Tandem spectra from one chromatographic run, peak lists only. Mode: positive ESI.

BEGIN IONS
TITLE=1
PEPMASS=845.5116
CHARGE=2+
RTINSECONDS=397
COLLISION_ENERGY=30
181.026 11
184.073 85
341.181 23
524.318 100
525.319 42
526.322 8
686.255 13
737.060 7
864.483 31
1017.595 7
1166.723 11
1167.707 10
END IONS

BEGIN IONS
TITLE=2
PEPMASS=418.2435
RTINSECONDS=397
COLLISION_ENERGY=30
80.006 95
122.090 80
245.774 85
263.875 100
368.054 83
END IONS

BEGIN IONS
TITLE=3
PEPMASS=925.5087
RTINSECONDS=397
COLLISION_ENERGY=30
261.006 81
865.487 100
883.049 76
911.993 90
END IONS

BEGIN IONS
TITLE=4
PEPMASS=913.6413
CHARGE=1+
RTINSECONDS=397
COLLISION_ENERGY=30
184.073 100
244.401 69
248.474 57
252.665 59
567.708 54
718.212 63
END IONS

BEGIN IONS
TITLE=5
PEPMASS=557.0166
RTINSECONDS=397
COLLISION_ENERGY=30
77.100 44
83.060 48
89.059 99
133.086 100
451.935 52
END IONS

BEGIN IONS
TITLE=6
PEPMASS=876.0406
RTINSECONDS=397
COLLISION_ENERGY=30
118.025 31
120.058 44
123.117 89
166.159 100
202.109 48
216.124 97
293.299 36
367.256 45
857.544 38
858.060 56
END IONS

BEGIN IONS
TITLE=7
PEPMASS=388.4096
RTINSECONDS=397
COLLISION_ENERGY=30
74.854 77
88.900 86
97.065 100
192.653 83
END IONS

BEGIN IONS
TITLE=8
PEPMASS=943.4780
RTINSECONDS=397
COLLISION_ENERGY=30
184.052 5
184.073 100
300.016 9
301.014 5
524.316 10
826.540 5
END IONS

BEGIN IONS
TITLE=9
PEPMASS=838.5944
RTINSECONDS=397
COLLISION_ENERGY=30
184.073 100
END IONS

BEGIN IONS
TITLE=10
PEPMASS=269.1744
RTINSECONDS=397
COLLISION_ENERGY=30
79.935 93
101.048 94
165.044 94
255.324 100
END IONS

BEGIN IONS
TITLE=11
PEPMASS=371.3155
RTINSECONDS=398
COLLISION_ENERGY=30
126.120 55
129.055 100
152.869 45
307.790 46
338.170 46
END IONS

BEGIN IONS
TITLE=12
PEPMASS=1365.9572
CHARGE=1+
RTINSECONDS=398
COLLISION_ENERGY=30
184.073 100
826.537 5
END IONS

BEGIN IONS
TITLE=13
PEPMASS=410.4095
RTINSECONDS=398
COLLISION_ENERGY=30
80.526 100
147.352 100
233.871 98
374.582 89
END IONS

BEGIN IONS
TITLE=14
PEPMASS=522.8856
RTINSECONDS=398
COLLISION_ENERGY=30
59.955 78
73.215 77
73.476 70
76.601 72
78.623 100
83.195 71
91.706 77
114.584 83
169.021 96
192.863 79
END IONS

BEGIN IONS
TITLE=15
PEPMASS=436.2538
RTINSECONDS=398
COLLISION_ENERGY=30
70.511 100
77.857 88
369.738 91
END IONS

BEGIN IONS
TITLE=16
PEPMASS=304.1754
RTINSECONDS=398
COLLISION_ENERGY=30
87.094 84
131.044 72
225.924 81
237.209 100
END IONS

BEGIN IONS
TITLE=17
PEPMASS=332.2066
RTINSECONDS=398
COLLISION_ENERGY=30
124.791 80
163.425 77
281.009 100
282.572 92
295.167 92
END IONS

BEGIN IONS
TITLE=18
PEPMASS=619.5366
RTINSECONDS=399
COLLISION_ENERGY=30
149.537 70
165.212 68
184.074 100
END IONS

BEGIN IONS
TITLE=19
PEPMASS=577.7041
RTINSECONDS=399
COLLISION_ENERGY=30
84.434 86
111.387 89
123.465 100
144.256 98
159.684 89
234.025 97
265.634 99
480.043 98
END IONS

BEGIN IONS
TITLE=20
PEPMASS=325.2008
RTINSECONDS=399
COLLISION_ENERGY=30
73.887 91
101.061 100
202.758 98
238.857 97
248.952 97
END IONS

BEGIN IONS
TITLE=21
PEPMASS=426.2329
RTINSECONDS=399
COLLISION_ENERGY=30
83.303 88
106.256 100
END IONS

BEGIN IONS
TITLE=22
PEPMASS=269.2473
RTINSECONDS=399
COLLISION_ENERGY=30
54.986 95
156.955 79
187.044 100
242.997 92
END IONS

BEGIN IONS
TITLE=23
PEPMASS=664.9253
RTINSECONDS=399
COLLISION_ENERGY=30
167.393 72
496.270 100
END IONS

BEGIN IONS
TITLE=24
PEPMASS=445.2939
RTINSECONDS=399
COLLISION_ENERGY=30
90.636 100
106.708 97
155.504 98
424.933 95
425.510 98
END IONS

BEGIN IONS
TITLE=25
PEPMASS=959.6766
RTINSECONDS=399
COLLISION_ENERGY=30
184.074 100
189.859 30
489.420 33
942.128 67
END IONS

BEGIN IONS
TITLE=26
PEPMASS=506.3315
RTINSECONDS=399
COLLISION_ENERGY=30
88.112 94
177.190 92
223.829 100
294.247 85
END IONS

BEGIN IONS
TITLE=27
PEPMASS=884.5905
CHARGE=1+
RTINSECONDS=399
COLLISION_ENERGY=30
184.073 100
826.538 4
END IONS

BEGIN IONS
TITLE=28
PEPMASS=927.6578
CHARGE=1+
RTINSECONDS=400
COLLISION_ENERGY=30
97.237 44
143.454 40
184.074 100
221.446 34
348.312 37
531.431 38
END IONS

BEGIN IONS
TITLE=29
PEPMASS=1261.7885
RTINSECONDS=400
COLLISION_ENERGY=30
146.982 42
184.073 4
665.455 100
666.452 38
667.461 10
789.444 23
790.453 16
848.520 26
849.523 8
1161.956 4
END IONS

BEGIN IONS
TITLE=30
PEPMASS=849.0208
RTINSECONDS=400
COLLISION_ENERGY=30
146.982 62
487.222 6
643.471 5
665.454 100
666.457 49
789.446 16
790.448 8
END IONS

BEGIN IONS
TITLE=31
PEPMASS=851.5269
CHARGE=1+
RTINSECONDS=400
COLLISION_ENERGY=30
124.981 9
146.982 60
148.986 14
184.073 88
213.978 8
518.054 9
666.461 21
667.460 56
668.307 11
668.462 100
792.462 18
851.536 10
END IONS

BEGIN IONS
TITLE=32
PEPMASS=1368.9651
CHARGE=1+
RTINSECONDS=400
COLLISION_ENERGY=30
184.073 100
185.076 17
186.078 8
1352.161 5
END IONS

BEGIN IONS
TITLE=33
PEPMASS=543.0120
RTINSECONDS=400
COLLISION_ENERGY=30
58.013 14
123.117 34
123.986 15
124.120 28
242.081 14
285.271 16
340.321 53
341.325 75
342.326 100
END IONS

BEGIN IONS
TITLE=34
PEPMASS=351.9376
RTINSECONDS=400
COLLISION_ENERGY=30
92.809 82
129.499 100
163.996 85
END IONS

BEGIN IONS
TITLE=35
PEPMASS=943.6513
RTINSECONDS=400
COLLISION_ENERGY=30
184.073 100
300.016 6
301.013 5
524.312 12
525.313 4
826.537 5
END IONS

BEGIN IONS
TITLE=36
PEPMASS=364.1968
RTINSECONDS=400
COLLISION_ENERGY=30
55.418 100
75.213 81
85.655 89
89.852 86
140.738 95
227.852 86
243.826 93
330.226 90
END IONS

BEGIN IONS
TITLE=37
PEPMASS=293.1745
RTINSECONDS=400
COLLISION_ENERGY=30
64.939 79
83.008 77
89.087 74
107.947 73
117.118 80
130.152 72
142.056 75
146.017 74
153.822 69
156.866 84
171.791 68
171.812 69
176.943 73
178.968 70
186.804 75
186.969 79
202.149 77
230.874 79
237.120 69
261.199 89
266.701 100
END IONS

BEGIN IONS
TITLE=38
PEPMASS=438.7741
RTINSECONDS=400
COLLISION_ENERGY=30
53.386 47
89.060 100
92.273 51
113.198 53
160.605 51
END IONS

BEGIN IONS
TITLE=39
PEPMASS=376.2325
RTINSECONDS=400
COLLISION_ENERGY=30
52.019 85
147.125 84
188.034 92
283.690 100
END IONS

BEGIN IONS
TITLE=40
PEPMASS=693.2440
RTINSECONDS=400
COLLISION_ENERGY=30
118.353 96
186.131 99
438.896 97
589.828 100
END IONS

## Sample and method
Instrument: Thermo Orbitrap ID-X Tribrid
Method: positive mode lipidomics, C18
Run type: pooled QC
Sample: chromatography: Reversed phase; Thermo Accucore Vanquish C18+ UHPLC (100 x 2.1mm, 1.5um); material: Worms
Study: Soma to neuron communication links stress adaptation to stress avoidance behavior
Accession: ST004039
